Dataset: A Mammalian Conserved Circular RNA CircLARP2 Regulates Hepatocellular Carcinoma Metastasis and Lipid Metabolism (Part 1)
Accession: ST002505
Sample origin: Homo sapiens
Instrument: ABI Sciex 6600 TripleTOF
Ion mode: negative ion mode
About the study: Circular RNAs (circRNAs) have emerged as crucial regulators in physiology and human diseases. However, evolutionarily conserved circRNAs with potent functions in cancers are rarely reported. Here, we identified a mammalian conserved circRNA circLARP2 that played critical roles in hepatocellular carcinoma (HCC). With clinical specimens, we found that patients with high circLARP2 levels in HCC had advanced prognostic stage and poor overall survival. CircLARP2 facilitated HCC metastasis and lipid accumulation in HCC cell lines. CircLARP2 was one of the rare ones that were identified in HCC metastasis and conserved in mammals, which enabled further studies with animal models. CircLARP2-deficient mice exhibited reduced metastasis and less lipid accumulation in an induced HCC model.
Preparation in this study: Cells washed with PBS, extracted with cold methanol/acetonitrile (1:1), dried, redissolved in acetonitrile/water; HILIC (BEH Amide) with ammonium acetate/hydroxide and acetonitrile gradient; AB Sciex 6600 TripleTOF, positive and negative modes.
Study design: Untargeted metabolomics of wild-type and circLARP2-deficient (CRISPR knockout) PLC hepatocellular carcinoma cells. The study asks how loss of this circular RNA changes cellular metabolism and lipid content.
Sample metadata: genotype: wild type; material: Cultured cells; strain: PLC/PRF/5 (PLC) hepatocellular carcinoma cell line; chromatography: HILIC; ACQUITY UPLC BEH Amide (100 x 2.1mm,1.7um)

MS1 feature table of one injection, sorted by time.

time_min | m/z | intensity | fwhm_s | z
4.23 | 641.165 | 1.1e3 | 3 | -
4.24 | 710.240 | 4.4e3 | 3 | 1
4.24 | 790.319 | 2.7e3 | 3 | -
4.24 | 470.185 | 2.4e3 | 5 | -
4.24 | 977.351 | 2.2e3 | 3 | -
4.25 | 737.218 | 5.1e3 | 3 | -
4.25 | 600.152 | 5.0e3 | 4 | 1
4.25 | 298.205 | 3.4e3 | 7 | -
4.25 | 470.114 | 2.7e3 | 7 | -
4.25 | 867.176 | 1.8e3 | 3 | -
4.25 | 648.161 | 1.7e3 | 7 | -
4.25 | 640.162 | 1.3e3 | 4 | -
4.25 | 622.132 | 1.2e3 | 4 | -
4.25 | 1036.245 | 1.1e3 | 3 | -
4.26 | 241.040 | 8.1e3 | 9 | -
4.26 | 212.092 | 6.9e3 | 6 | -
4.26 | 833.193 | 5.4e3 | 3 | -
4.26 | 698.126 | 2.9e3 | 3 | -
4.26 | 288.078 | 2.3e3 | 5 | -
4.26 | 431.101 | 1.8e3 | 3 | -
4.26 | 471.043 | 1.4e3 | 3 | -
4.27 | 762.117 | 6.2e3 | 3 | 1
4.27 | 627.053 | 2.7e3 | 5 | -
4.27 | 227.352 | 2.5e3 | 8 | -
4.27 | 701.979 | 1.2e3 | 3 | -
4.28 | 887.012 | 3.5e3 | 5 | 1
4.28 | 823.005 | 1.8e3 | 4 | -
4.28 | 855.871 | 1.7e3 | 5 | -
4.28 | 506.028 | 1.2e3 | 5 | -
4.29 | 141.016 | 6.0e3 | 8 | -
4.29 | 187.002 | 3.5e3 | 9 | -
4.29 | 140.036 | 1.9e3 | 7 | -
4.30 | 458.004 | 5.5e3 | 5 | -
4.30 | 408.915 | 4.7e3 | 8 | 1
4.30 | 336.975 | 3.9e3 | 3 | -
4.30 | 721.945 | 3.5e3 | 7 | -
4.30 | 653.960 | 2.5e3 | 5 | -
4.30 | 132.945 | 1.8e3 | 7 | -
4.30 | 622.833 | 1.6e3 | 3 | -
4.30 | 314.975 | 1.5e3 | 7 | -
4.30 | 655.950 | 1.4e3 | 5 | -
4.30 | 753.934 | 1.4e3 | 6 | -
4.30 | 392.877 | 1.3e3 | 7 | -
4.32 | 506.888 | 3.4e3 | 7 | -
4.32 | 328.904 | 2.5e3 | 5 | -
4.32 | 751.938 | 2.4e3 | 6 | -
4.32 | 426.881 | 2.1e3 | 6 | -
4.32 | 1176.706 | 1.8e3 | 3 | -
4.32 | 1051.812 | 1.5e3 | 4 | -
4.32 | 338.930 | 1.2e3 | 6 | -
4.33 | 454.918 | 9.2e3 | 6 | -
4.33 | 748.850 | 7.6e3 | 5 | 1
4.33 | 686.808 | 7.1e3 | 5 | -
4.33 | 588.838 | 6.2e3 | 7 | 1
4.33 | 846.818 | 4.7e3 | 5 | -
4.33 | 1138.765 | 4.4e3 | 4 | -
4.33 | 980.753 | 3.5e3 | 6 | 1
4.33 | 434.950 | 2.9e3 | 5 | -
4.33 | 690.824 | 2.0e3 | 5 | -
4.33 | 1137.770 | 2.0e3 | 4 | -
4.33 | 314.980 | 2.0e3 | 6 | -
4.33 | 849.918 | 1.5e3 | 3 | 1
4.33 | 885.773 | 1.4e3 | 5 | -
4.34 | 942.804 | 9.9e3 | 4 | 1
4.34 | 1038.796 | 8.9e3 | 5 | 1
4.34 | 356.946 | 8.6e3 | 6 | -
4.34 | 650.873 | 7.8e3 | 5 | 1
4.34 | 882.770 | 6.2e3 | 7 | 1
4.34 | 552.893 | 6.1e3 | 5 | -
4.34 | 156.505 | 4.9e3 | 6 | -
4.34 | 555.979 | 4.8e3 | 7 | 1
4.34 | 786.787 | 4.4e3 | 6 | 1
4.34 | 1042.793 | 3.0e3 | 3 | -
4.34 | 351.845 | 2.7e3 | 6 | -
4.34 | 604.870 | 2.1e3 | 7 | -
4.34 | 142.974 | 1.9e3 | 5 | -
4.34 | 1178.703 | 1.7e3 | 4 | -
4.34 | 984.736 | 1.6e3 | 5 | -
4.34 | 254.175 | 1.5e3 | 3 | -
4.34 | 847.831 | 1.3e3 | 4 | -
4.34 | 886.768 | 1.3e3 | 5 | -
4.34 | 630.904 | 1.3e3 | 7 | -
4.34 | 1180.698 | 1.3e3 | 4 | -
4.34 | 916.763 | 1.2e3 | 5 | -
4.34 | 820.776 | 1.2e3 | 5 | -
4.34 | 818.782 | 1.1e3 | 3 | -
4.35 | 61.018 | 5.5e3 | 53 | -
4.35 | 310.934 | 5.5e3 | 6 | -
4.35 | 688.815 | 4.7e3 | 5 | 1
4.35 | 1078.726 | 2.1e3 | 5 | -
4.35 | 525.995 | 1.7e3 | 8 | 1
4.35 | 312.933 | 1.3e3 | 7 | -
4.35 | 449.508 | 1.2e3 | 5 | -
4.35 | 561.931 | 1.2e3 | 8 | -
4.36 | 1011.890 | 4.2e3 | 7 | -
4.36 | 1109.868 | 2.7e3 | 5 | 1
4.36 | 623.972 | 2.2e3 | 8 | -
4.36 | 917.904 | 2.0e3 | 6 | 1
4.36 | 338.967 | 1.4e3 | 4 | -
4.36 | 1015.887 | 1.3e3 | 5 | -
4.36 | 956.836 | 1.2e3 | 2 | -
4.36 | 1113.857 | 1.1e3 | 5 | -
4.37 | 913.908 | 7.9e3 | 6 | 1
4.37 | 659.913 | 2.7e3 | 4 | -
4.37 | 953.843 | 2.6e3 | 3 | -
4.37 | 819.926 | 2.6e3 | 7 | -
4.37 | 986.982 | 2.5e3 | 3 | -
4.37 | 497.951 | 1.2e3 | 2 | -
4.38 | 887.000 | 8.2e3 | 2 | -
4.38 | 958.081 | 4.3e3 | 3 | -
4.38 | 889.000 | 4.2e3 | 5 | -
4.38 | 984.979 | 4.1e3 | 2 | -
4.38 | 479.984 | 2.2e3 | 3 | -
4.38 | 1082.959 | 2.0e3 | 5 | -
4.38 | 1084.972 | 1.7e3 | 4 | -
4.38 | 506.019 | 1.7e3 | 3 | -
4.39 | 212.091 | 8.5e3 | 9 | -
4.39 | 860.097 | 7.9e3 | 2 | -
4.39 | 834.205 | 3.5e3 | 3 | -
4.39 | 408.044 | 3.2e3 | 3 | -
4.39 | 551.058 | 2.2e3 | 3 | -
4.39 | 739.205 | 1.4e3 | 3 | -
4.40 | 808.295 | 1.0e4 | 3 | -
4.40 | 906.273 | 9.1e3 | 3 | -
4.40 | 129.685 | 7.4e3 | 7 | 1
4.40 | 470.186 | 5.8e3 | 4 | -
4.40 | 835.187 | 5.5e3 | 3 | -
4.40 | 1004.247 | 4.4e3 | 3 | -
4.40 | 298.203 | 4.4e3 | 5 | -
4.40 | 550.190 | 4.3e3 | 4 | -
4.40 | 1173.290 | 2.4e3 | 4 | -
4.40 | 335.123 | 1.8e3 | 5 | -
4.40 | 769.200 | 1.8e3 | 3 | -
4.40 | 837.171 | 1.7e3 | 3 | -
4.40 | 231.037 | 1.6e3 | 5 | -
4.40 | 502.175 | 1.4e3 | 4 | -
4.40 | 544.117 | 1.4e3 | 3 | -
4.40 | 471.198 | 1.1e3 | 3 | -
4.41 | 621.269 | 8.5e3 | 4 | -
4.41 | 790.316 | 4.7e3 | 3 | -
4.41 | 372.132 | 2.6e3 | 5 | -
4.41 | 194.069 | 1.8e3 | 6 | -
4.41 | 824.238 | 1.8e3 | 3 | -
4.41 | 623.270 | 1.7e3 | 3 | -
4.42 | 430.224 | 4.6e3 | 4 | -
4.42 | 654.181 | 3.7e3 | 5 | 1
4.42 | 204.022 | 3.1e3 | 4 | -
4.42 | 594.160 | 2.8e3 | 4 | -
4.42 | 186.056 | 2.6e3 | 5 | -
4.42 | 599.277 | 2.5e3 | 3 | -
4.42 | 161.042 | 2.2e3 | 4 | -
4.42 | 453.213 | 1.5e3 | 2 | -
4.42 | 726.258 | 1.3e3 | 3 | -
4.44 | 556.211 | 5.2e3 | 3 | -
4.44 | 203.081 | 4.2e3 | 9 | -
4.44 | 242.098 | 3.4e3 | 4 | -
4.44 | 425.108 | 3.2e3 | 4 | -
4.44 | 485.132 | 2.3e3 | 5 | 1
4.44 | 390.153 | 1.2e3 | 4 | -
4.44 | 823.232 | 1.2e3 | 4 | -
4.45 | 421.137 | 5.0e3 | 3 | -
4.45 | 540.230 | 1.6e3 | 3 | -
4.45 | 138.021 | 1.6e3 | 10 | -
4.46 | 202.074 | 5.9e3 | 6 | -
4.46 | 142.050 | 3.2e3 | 5 | -
4.46 | 405.163 | 2.8e3 | 4 | -
4.46 | 350.087 | 2.3e3 | 7 | -
4.46 | 102.056 | 1.9e3 | 5 | -
4.46 | 230.061 | 1.8e3 | 3 | -
4.46 | 215.032 | 1.1e3 | 6 | -
4.47 | 272.100 | 1.6e3 | 5 | -
4.48 | 217.424 | 4.5e3 | 6 | -
4.48 | 422.215 | 3.7e3 | 5 | -
4.48 | 408.198 | 3.1e3 | 6 | -
4.48 | 280.103 | 2.9e3 | 5 | -
4.48 | 353.102 | 2.9e3 | 6 | -
4.48 | 330.116 | 2.7e3 | 5 | -
4.48 | 132.012 | 1.6e3 | 3 | -
4.48 | 140.033 | 1.4e3 | 6 | -
4.48 | 101.023 | 1.4e3 | 8 | -
4.49 | 89.024 | 1.0e4 | 20 | -
4.49 | 187.108 | 6.9e3 | 7 | 1
4.49 | 460.199 | 3.4e3 | 4 | -
4.49 | 300.106 | 1.5e3 | 5 | -
4.49 | 233.155 | 1.2e3 | 18 | -
4.50 | 357.110 | 8.5e3 | 9 | 1
4.50 | 348.113 | 7.9e3 | 6 | -
4.50 | 217.428 | 3.7e3 | 6 | -
4.50 | 420.130 | 3.6e3 | 4 | -
4.51 | 448.162 | 7.2e3 | 5 | -
4.51 | 431.148 | 1.9e3 | 6 | -
4.51 | 147.089 | 1.6e3 | 7 | -
4.51 | 292.037 | 1.3e3 | 7 | -
4.52 | 448.169 | 5.9e3 | 5 | -
4.52 | 389.136 | 4.1e3 | 5 | -
4.52 | 405.112 | 3.7e3 | 5 | 1
4.52 | 78.959 | 3.3e3 | 7 | -
4.52 | 407.134 | 2.5e3 | 9 | -
4.52 | 318.093 | 1.7e3 | 9 | -
4.52 | 159.567 | 1.6e3 | 6 | -
